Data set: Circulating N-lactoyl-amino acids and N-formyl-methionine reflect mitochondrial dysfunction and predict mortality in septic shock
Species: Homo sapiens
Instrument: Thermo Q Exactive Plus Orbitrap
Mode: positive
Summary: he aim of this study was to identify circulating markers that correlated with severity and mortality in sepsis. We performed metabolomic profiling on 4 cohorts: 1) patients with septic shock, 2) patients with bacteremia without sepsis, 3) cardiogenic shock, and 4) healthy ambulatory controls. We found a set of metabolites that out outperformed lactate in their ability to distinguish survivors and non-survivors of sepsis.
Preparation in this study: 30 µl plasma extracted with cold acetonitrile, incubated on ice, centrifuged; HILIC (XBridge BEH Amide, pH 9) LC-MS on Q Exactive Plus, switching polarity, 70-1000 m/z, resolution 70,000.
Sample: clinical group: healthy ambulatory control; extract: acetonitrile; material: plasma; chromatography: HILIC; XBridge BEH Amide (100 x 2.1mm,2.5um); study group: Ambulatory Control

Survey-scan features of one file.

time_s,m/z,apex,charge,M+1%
349,187.080,4.6e5,-,-
349,937.505,4.4e5,-,-
349,269.044,4.1e5,-,-
349,105.002,3.9e5,-,-
349,186.967,3.6e5,-,-
349,638.513,3.5e5,-,-
349,664.998,3.1e5,-,-
349,966.023,3.1e5,-,-
349,556.008,2.5e5,-,-
349,576.478,2.5e5,-,-
349,706.933,2.4e5,-,-
349,611.918,1.9e5,-,-
350,802.021,1.0e6,2,57
350,907.983,9.6e5,2,77
350,785.479,8.9e5,-,-
350,187.007,7.9e5,-,-
350,104.980,6.8e5,-,-
350,698.981,6.1e5,-,-
350,989.986,5.3e5,-,-
350,761.518,4.9e5,-,-
350,505.954,4.7e5,-,-
350,244.954,4.6e5,-,-
350,93.667,3.4e5,-,-
351,540.973,8.9e5,-,-
351,87.977,8.3e5,-,-
351,172.980,7.3e5,-,-
351,884.022,5.7e5,-,-
351,662.975,5.7e5,-,-
351,855.501,5.3e5,2,56
351,850.440,4.6e5,-,-
351,949.485,4.4e5,2,184
351,843.521,4.3e5,-,-
351,474.000,3.8e5,-,-
351,592.954,3.7e5,-,-
351,990.489,2.7e5,-,-
351,927.028,2.4e5,-,-
351,253.974,2.0e5,-,-
351,598.991,2.0e5,-,-
352,128.948,8.0e5,-,-
352,229.155,7.3e5,-,-
352,289.017,3.1e5,-,-
352,128.946,3.0e5,-,-
352,108.249,2.4e5,-,-
352,745.624,2.1e5,-,-
353,789.022,9.0e5,-,-
353,652.015,8.8e5,-,-
353,371.020,8.1e5,-,-
353,459.031,7.8e5,-,-
353,622.997,7.2e5,-,-
353,663.996,7.0e5,-,-
353,488.009,6.8e5,-,-
353,734.018,5.1e5,-,-
353,929.066,5.0e5,-,-
353,541.034,5.0e5,-,-
353,757.979,4.7e5,-,-
353,570.514,4.0e5,-,-
353,828.000,3.3e5,-,-
353,564.953,2.4e5,-,-
355,499.989,9.4e5,-,-
355,377.028,7.3e5,-,-
355,253.015,7.2e5,-,-
355,871.027,6.1e5,-,-
355,593.973,5.1e5,-,-
355,634.975,4.5e5,-,-
355,511.970,4.5e5,-,-
355,101.071,3.1e5,-,-
355,756.959,3.0e5,-,-
355,555.000,2.8e5,-,-
355,605.953,2.7e5,-,-
355,444.985,2.5e5,-,-
355,138.013,1.9e5,-,-
356,104.956,8.3e5,-,-
356,446.050,5.7e5,-,-
356,528.053,4.9e5,-,-
356,610.056,4.8e5,-,-
356,269.143,4.5e5,-,-
356,186.909,4.0e5,-,-
356,304.026,3.4e5,-,-
356,705.956,2.5e5,-,-
356,442.950,1.8e5,-,-
358,106.050,8.9e5,-,-
358,396.023,7.3e5,-,-
358,645.041,3.8e5,-,-
358,104.920,1.8e5,-,-
359,340.991,9.8e5,-,-
359,481.036,9.7e5,-,-
359,563.039,7.3e5,-,-
359,257.009,6.1e5,-,-
359,478.026,6.0e5,-,-
359,422.994,5.7e5,-,-
359,337.981,4.7e5,-,-
359,560.029,4.4e5,-,-
359,504.997,4.4e5,-,-
359,423.034,3.1e5,-,-
359,269.151,2.8e5,-,-
359,587.040,2.6e5,-,-
359,175.006,2.3e5,-,-
359,162.002,1.9e5,-,-
360,296.066,9.6e5,-,-
360,155.043,7.0e5,-,-
